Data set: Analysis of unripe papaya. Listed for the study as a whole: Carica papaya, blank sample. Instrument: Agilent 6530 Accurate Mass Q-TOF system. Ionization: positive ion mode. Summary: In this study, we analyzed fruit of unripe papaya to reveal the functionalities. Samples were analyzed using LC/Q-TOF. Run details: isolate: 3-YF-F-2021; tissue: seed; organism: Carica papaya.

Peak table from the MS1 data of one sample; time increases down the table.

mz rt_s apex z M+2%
178.041 139 2.8e3 - -
337.058 139 2.7e3 - -
203.098 139 2.2e3 - -
198.100 139 2.1e3 - -
144.099 139 2.0e3 - -
113.021 139 2.0e3 - -
150.071 139 1.8e3 - -
460.201 139 1.5e3 - -
431.001 139 1.3e3 - -
278.119 139 1.3e3 - -
328.154 139 1.2e3 - -
244.120 139 3.1e3 - -
146.042 139 2.8e3 - -
143.077 139 2.2e3 - -
304.148 139 1.6e3 - -
166.011 139 1.4e3 - -
483.026 139 1.3e3 - -
287.034 139 1.3e3 - -
298.127 139 1.2e3 - -
398.137 139 1.2e3 - -
275.120 139 3.0e3 - -
301.038 139 2.1e3 - -
460.195 139 2.1e3 1 -
380.157 139 2.0e3 - -
162.104 139 1.4e3 - -
364.980 139 1.4e3 - -
233.105 139 3.6e3 - -
131.086 139 1.4e3 - -
144.015 139 1.4e3 - -
228.054 139 1.2e3 - -
124.019 139 1.2e3 - -
381.179 140 2.7e3 - -
294.116 140 2.6e3 - -
55.055 140 1.9e3 - -
201.129 140 1.8e3 - -
112.083 140 1.7e3 - -
265.099 140 1.7e3 - -
383.163 140 1.5e3 - -
242.019 140 1.4e3 - -
162.074 140 3.0e3 - -
250.015 140 2.0e3 - -
169.036 140 1.7e3 - -
124.014 140 1.7e3 - -
192.047 140 1.5e3 - -
295.111 140 1.5e3 - -
159.024 140 1.4e3 - -
193.069 140 1.3e3 - -
146.012 140 3.1e3 - -
175.013 140 3.1e3 - -
310.138 140 2.0e3 - -
395.157 140 1.4e3 - -
168.015 140 1.2e3 - -
199.020 140 1.3e3 - -
112.078 140 1.2e3 - -
146.514 141 1.9e3 - -
113.018 141 1.6e3 - -
107.995 141 1.4e3 - -
294.022 141 1.3e3 - -
172.094 141 2.6e3 - -
176.109 141 2.2e3 - -
157.006 141 2.1e3 - -
426.039 142 2.5e3 - -
404.974 142 1.4e3 - -
254.969 142 3.2e3 - -
323.972 142 1.8e3 - -
231.983 142 1.9e3 - -
324.971 142 1.8e3 - -
145.050 142 1.6e3 - -
115.037 142 1.2e3 - -
230.995 142 2.0e3 - -
263.017 142 1.9e3 - -
147.019 142 1.5e3 - -
319.966 142 1.4e3 - -
126.968 142 1.2e3 - -
158.978 143 1.3e3 - -
155.078 143 1.3e3 - -
101.015 143 2.3e3 - -
242.131 143 1.9e3 - -
273.008 143 1.8e3 - -
317.967 143 1.3e3 - -
143.037 144 1.3e3 - -
145.048 144 1.7e3 - -
207.050 144 1.2e3 - -
254.967 145 3.3e3 1 -
229.015 145 1.5e3 - -
239.973 145 1.4e3 - -
139.977 145 1.3e3 - -
231.985 145 2.1e3 - -
246.988 145 1.7e3 - -
467.044 145 1.3e3 - -
147.015 145 1.7e3 - -
95.006 145 1.3e3 - -
100.008 145 3.3e3 - -
323.968 145 1.9e3 - -
286.919 145 1.7e3 - -
134.065 145 1.2e3 - -
153.022 145 1.2e3 - -
201.021 145 1.1e3 - -
152.050 146 2.1e3 - -
146.086 146 2.0e3 - -
310.099 146 1.9e3 - -
404.972 146 1.6e3 - -
257.129 146 2.7e3 - -
148.067 146 2.7e3 - -
110.997 146 1.1e3 - -
388.987 146 3.5e3 1 -
169.030 146 1.5e3 - -
168.049 146 1.2e3 - -
157.005 146 2.2e3 - -
124.011 146 1.9e3 - -
176.109 146 1.6e3 - -
219.130 146 1.4e3 - -
216.119 147 1.8e3 - -
227.976 147 1.2e3 - -
324.968 147 2.1e3 - -
82.013 147 1.8e3 - -
129.014 147 1.7e3 - -
155.079 147 1.5e3 - -
167.972 147 1.3e3 - -
183.965 147 1.2e3 - -
154.966 147 1.3e3 - -
89.023 148 1.9e3 - -
275.104 148 1.4e3 - -
250.126 148 1.4e3 - -
317.964 148 1.3e3 - -
113.963 148 3.3e3 - -
238.074 148 1.7e3 - -
409.178 148 1.2e3 - -
427.037 148 2.2e3 - -
131.048 148 2.0e3 - -
71.012 148 2.0e3 - -
187.104 148 1.3e3 - -
266.120 148 2.5e3 - -
275.100 148 1.8e3 - -
467.048 148 1.4e3 - -
330.053 148 1.2e3 - -
175.012 149 2.0e3 - -
224.007 149 2.0e3 - -
95.008 149 1.6e3 - -
409.173 149 1.2e3 - -
153.029 149 1.4e3 - -
154.502 149 1.2e3 - -
107.996 149 1.9e3 - -
147.017 149 1.7e3 - -
273.003 149 1.2e3 - -
123.511 149 2.3e3 - -
237.967 149 2.0e3 - -
404.966 149 1.9e3 - -
238.069 149 1.4e3 - -
230.993 150 2.3e3 - -
239.975 150 2.0e3 - -
250.123 150 1.4e3 - -
206.063 150 2.0e3 - -
85.025 150 1.6e3 - -
224.073 150 3.1e3 - -
148.070 150 2.3e3 - -
215.039 150 2.0e3 - -
86.992 150 1.9e3 - -
264.091 150 1.6e3 - -
247.033 150 1.3e3 - -
409.178 150 1.2e3 - -
231.990 150 2.6e3 - -
310.095 150 1.8e3 - -
263.014 150 1.6e3 - -
198.094 151 1.9e3 - -
427.032 151 1.2e3 - -
169.034 151 2.0e3 - -
224.005 151 1.9e3 - -
143.036 151 1.9e3 - -
201.128 151 1.7e3 - -
309.114 151 2.9e3 - -
126.040 151 2.0e3 - -
148.073 152 2.3e3 - -
136.024 152 1.9e3 - -
126.967 152 1.4e3 - -
281.137 152 1.3e3 - -
199.024 152 1.3e3 - -
153.025 152 1.2e3 - -
213.999 152 1.4e3 - -
257.126 152 2.2e3 - -
404.967 152 1.4e3 - -
198.096 152 1.5e3 - -
154.963 152 1.4e3 - -
218.134 153 1.5e3 - -
203.046 153 2.3e3 - -
172.096 153 1.6e3 - -
129.016 153 1.2e3 - -
337.060 153 1.2e3 - -
127.029 154 3.2e3 - -
204.997 154 1.5e3 - -
112.004 154 1.2e3 - -
198.092 154 1.6e3 - -
128.951 155 1.7e3 - -
182.982 155 1.5e3 - -
154.964 155 1.2e3 - -
136.060 156 1.6e3 - -
151.038 156 3.1e3 - -
203.048 156 1.6e3 - -
145.049 157 1.2e3 - -
242.135 157 2.6e3 - -
